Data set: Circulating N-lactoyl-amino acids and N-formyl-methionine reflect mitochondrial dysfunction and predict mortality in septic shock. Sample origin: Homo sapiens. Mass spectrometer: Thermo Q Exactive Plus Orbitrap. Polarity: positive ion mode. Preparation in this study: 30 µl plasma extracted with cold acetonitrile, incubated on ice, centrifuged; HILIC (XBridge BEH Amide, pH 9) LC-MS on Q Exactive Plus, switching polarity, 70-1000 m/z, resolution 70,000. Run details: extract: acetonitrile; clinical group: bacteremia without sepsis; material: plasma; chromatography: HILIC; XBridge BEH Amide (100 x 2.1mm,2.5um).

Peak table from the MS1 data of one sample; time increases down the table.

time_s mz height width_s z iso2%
444 88.076 4.8e5 77 - -
444 279.155 1.5e5 12 1 -
444 288.167 1.5e5 6 - -
444 239.001 1.1e5 62 - -
444 290.146 7.1e4 9 - -
444 263.160 5.9e4 9 - -
444 272.172 3.8e4 8 - -
445 154.061 4.2e4 22 - -
447 276.156 1.5e5 10 - -
447 262.140 5.9e4 10 - -
447 184.108 4.3e4 12 - -
451 164.074 7.4e5 4 1 6
451 684.256 4.6e4 5 - -
452 144.928 4.8e5 64 - -
452 168.946 1.5e5 68 - -
452 689.211 7.0e4 6 - -
452 250.892 5.7e4 62 - -
452 226.988 3.8e4 65 - -
452 71.060 3.7e4 16 - -
453 164.074 9.8e5 10 1 5
453 102.055 7.0e5 18 1 -
453 204.148 2.5e5 12 - -
453 188.116 1.7e5 6 2 -
453 158.129 9.8e4 13 - -
453 375.224 9.3e4 5 - -
453 172.108 6.9e4 8 - -
453 244.166 6.6e4 13 - -
453 226.905 4.8e4 52 - -
460 399.145 2.2e5 17 1 -
460 186.912 1.2e5 53 - -
460 142.939 7.0e4 69 - -
460 242.642 5.9e4 7 - -
460 457.021 3.7e4 54 - -
464 154.061 3.7e4 9 - -
468 188.140 5.6e5 10 1 -
468 279.686 4.1e4 21 2 -
470 202.886 4.0e4 47 - -
471 174.124 2.8e5 14 - -
471 220.926 1.2e5 35 - -
471 389.973 1.2e5 74 - -
471 339.038 1.1e5 58 - -
471 184.920 6.5e4 65 - -
471 160.902 6.4e4 55 - -
471 78.956 5.6e4 69 - -
473 180.904 1.2e5 40 - -
473 236.998 8.3e4 63 - -
473 289.151 7.2e4 10 - -
473 361.020 6.9e4 55 - -
473 214.032 6.6e4 71 - -
473 242.907 5.1e4 32 - -
474 221.150 1.7e5 9 - -
475 293.171 4.2e4 10 - -
477 204.134 5.7e4 8 - -
478 164.930 3.9e5 49 - -
478 190.132 5.4e4 9 - -
478 144.113 5.1e4 13 - -
478 132.077 4.5e4 8 - -
479 75.055 5.0e5 76 - -
481 158.093 5.1e5 5 - -
481 112.087 1.1e5 5 - -
482 70.065 4.9e5 6 - -
483 205.155 7.9e5 15 1 -
483 219.083 6.3e5 10 1 -
483 177.061 3.1e5 27 - -
483 175.196 2.1e5 6 - -
483 235.057 1.4e5 11 - -
483 217.053 1.0e5 6 - -
483 295.078 9.9e4 10 - -
483 241.065 9.9e4 7 - -
483 253.096 7.5e4 16 - -
483 148.108 5.9e4 7 - -
483 218.150 5.8e4 19 - -
483 325.047 5.2e4 7 - -
483 393.195 5.2e4 10 - -
483 542.102 5.1e4 11 - -
483 257.039 4.0e4 5 - -
483 489.192 4.0e4 11 - -
483 491.168 4.0e4 12 - -
483 259.076 3.9e4 7 - -
483 564.086 3.9e4 6 - -
483 233.028 3.9e4 6 - -
484 175.113 8.8e5 15 - -
484 131.101 1.8e5 12 - -
484 157.108 1.5e5 17 - -
484 179.090 8.9e4 11 - -
484 520.121 6.3e4 9 - -
484 132.077 5.7e4 9 - -
484 275.038 5.7e4 18 - -
484 351.173 5.3e4 7 - -
484 193.035 5.1e4 17 - -
484 173.103 4.5e4 17 - -
484 195.121 4.4e4 21 - -
484 373.155 3.7e4 6 - -
485 104.071 2.9e5 9 - -
485 175.198 2.1e5 6 - -
485 371.213 1.6e5 9 - -
487 246.181 8.8e5 7 1 -
487 114.091 4.9e5 12 - -
487 349.230 4.9e5 10 1 -
487 155.079 3.1e5 29 - -
487 213.075 2.6e5 12 - -
487 98.071 8.3e4 320 - -
487 73.063 7.8e4 16 - -
487 173.862 7.1e4 16 - -
487 131.129 5.5e4 12 - -
487 87.079 5.3e4 14 - -
487 387.170 5.0e4 10 - -
487 247.043 4.7e4 22 - -
488 158.093 7.8e5 14 1 -
488 70.065 6.6e5 17 1 -
488 129.102 3.9e5 5 - -
488 252.134 1.7e5 9 - -
488 85.076 1.3e5 20 - -
488 146.980 1.2e5 243 - -
488 129.114 9.4e4 11 - -
488 114.103 9.3e4 16 - -
488 116.074 7.6e4 26 - -
488 146.093 7.5e4 12 - -
488 176.390 7.1e4 15 - -
488 128.101 7.0e4 12 - -
488 123.594 5.8e4 7 - -
488 288.247 5.3e4 32 - -
488 507.126 4.0e4 16 - -
488 499.132 3.9e4 15 - -
488 174.088 3.9e4 22 - -
488 116.082 3.8e4 79 - -
489 102.091 9.1e5 20 1 -
489 191.139 6.0e5 11 1 -
489 75.055 5.3e5 11 - -
489 99.092 4.2e5 14 - -
489 128.071 3.8e5 22 - -
489 207.051 2.7e5 15 - -
489 114.066 2.7e5 11 - -
489 100.076 2.5e5 24 - -
489 144.982 2.4e5 281 - -
489 124.087 1.8e5 131 - -
489 161.136 1.2e5 10 - -
489 147.104 9.3e4 7 - -
489 365.188 8.9e4 10 - -
489 161.120 7.3e4 6 - -
489 361.122 6.5e4 10 - -
489 439.203 5.8e4 15 - -
489 144.126 5.5e4 56 - -
489 239.106 5.5e4 24 - -
489 154.061 5.3e4 39 - -
489 117.068 4.4e4 30 - -
489 147.132 3.8e4 14 - -
490 98.096 2.7e5 11 - -
490 183.110 2.1e5 10 - -
490 85.065 8.5e4 17 - -
490 113.107 8.1e4 10 - -
490 117.102 7.0e4 25 - -
490 143.118 6.7e4 17 - -
490 375.138 6.3e4 10 - -
490 485.144 6.0e4 20 - -
490 513.236 4.7e4 6 - -
490 213.160 4.6e4 22 - -
490 131.118 3.9e4 16 - -
492 134.101 6.4e5 38 1 -
492 129.102 6.1e5 5 1 -
492 359.164 3.0e5 11 1 -
492 185.069 2.9e5 15 - -
492 514.096 1.2e5 30 1 -
492 492.114 1.2e5 25 - -
492 337.182 1.0e5 11 - -
492 101.107 9.9e4 15 - -
492 205.092 8.6e4 10 - -
492 477.150 7.8e4 12 - -
492 527.251 7.7e4 10 - -
492 133.092 7.1e4 12 - -
492 351.198 6.1e4 10 - -
492 479.123 5.8e4 14 - -
492 131.084 5.1e4 7 - -
492 399.157 4.9e4 12 - -
492 303.069 4.9e4 7 - -
492 463.161 4.8e4 16 - -
492 315.200 4.5e4 14 - -
492 558.060 4.2e4 24 - -
493 88.076 5.4e5 15 - -
493 80.050 3.9e5 16 - -
493 118.123 2.9e5 27 - -
493 287.244 2.7e5 115 - -
493 293.218 1.3e5 11 - -
493 345.149 1.1e5 17 - -
493 162.126 1.1e5 10 - -
493 74.024 1.1e5 18 - -
493 279.203 9.2e4 15 - -
493 112.076 7.4e4 12 - -
493 175.087 6.6e4 16 - -
493 190.157 5.6e4 7 - -
493 638.220 5.6e4 14 - -
493 82.065 5.1e4 11 - -
493 142.086 5.1e4 17 - -
493 132.077 4.9e4 5 - -
493 185.092 4.1e4 27 - -
493 144.138 4.0e4 10 - -
493 660.201 4.0e4 10 - -
493 457.141 3.7e4 11 - -
494 85.040 2.3e5 479 - -
494 289.054 2.0e5 21 - -
